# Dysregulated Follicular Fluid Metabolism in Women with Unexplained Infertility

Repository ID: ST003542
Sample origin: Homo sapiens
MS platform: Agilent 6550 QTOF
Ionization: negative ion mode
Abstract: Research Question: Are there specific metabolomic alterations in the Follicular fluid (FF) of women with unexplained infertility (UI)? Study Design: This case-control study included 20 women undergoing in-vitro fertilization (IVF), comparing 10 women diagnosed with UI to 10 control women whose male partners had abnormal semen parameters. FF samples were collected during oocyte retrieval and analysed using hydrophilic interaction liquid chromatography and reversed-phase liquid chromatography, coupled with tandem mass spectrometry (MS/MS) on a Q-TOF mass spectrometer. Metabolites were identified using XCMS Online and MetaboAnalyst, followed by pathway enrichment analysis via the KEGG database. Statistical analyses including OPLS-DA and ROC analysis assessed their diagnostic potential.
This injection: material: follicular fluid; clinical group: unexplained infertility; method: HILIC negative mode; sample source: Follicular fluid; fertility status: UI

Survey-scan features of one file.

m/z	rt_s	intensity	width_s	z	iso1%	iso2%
663.0222	315	1.4e3	80	-	-	-
613.0182	315	1.4e3	37	-	-	-
724.0333	315	1.3e3	90	-	-	-
601.0142	315	1.3e3	93	-	-	-
690.0268	315	1.3e3	41	-	-	-
732.0241	315	1.2e3	78	-	-	-
585.0129	315	1.2e3	85	-	-	-
654.0237	315	1.2e3	84	-	-	-
519.0062	315	9.2e2	11	-	-	-
683.0233	316	1.7e3	95	-	-	-
864.0406	316	1.7e3	97	-	-	-
782.0434	316	1.6e3	23	-	-	-
862.0424	316	1.6e3	46	-	-	-
655.0211	316	1.6e3	104	-	-	-
924.0442	316	1.6e3	108	-	-	-
752.0319	316	1.5e3	91	-	-	-
878.0421	316	1.5e3	78	-	-	-
882.0507	316	1.4e3	30	-	-	-
743.5439	316	1.4e3	10	-	-	-
627.0189	316	1.4e3	62	-	-	-
698.0235	316	1.3e3	37	-	-	-
587.0136	316	1.2e3	73	-	-	-
575.0099	316	1.2e3	45	-	-	-
599.0198	316	1.2e3	30	-	-	-
658.0213	316	1.1e3	46	-	-	-
517.0549	316	1.1e3	19	-	-	-
640.0195	316	1.0e3	48	-	-	-
527.0136	316	1.0e3	14	-	-	-
525.0142	316	1.0e3	21	-	-	-
875.0438	317	1.7e3	29	-	-	-
695.0239	317	1.7e3	111	-	-	-
822.0356	317	1.7e3	96	-	-	-
651.0181	317	1.5e3	79	-	-	-
673.0158	317	1.5e3	111	-	-	-
770.0378	317	1.5e3	43	-	-	-
659.0195	317	1.5e3	104	-	-	-
641.0195	317	1.4e3	43	-	-	-
563.0079	317	1.4e3	33	-	-	-
716.0285	317	1.2e3	42	-	-	-
664.0263	317	1.2e3	20	-	-	-
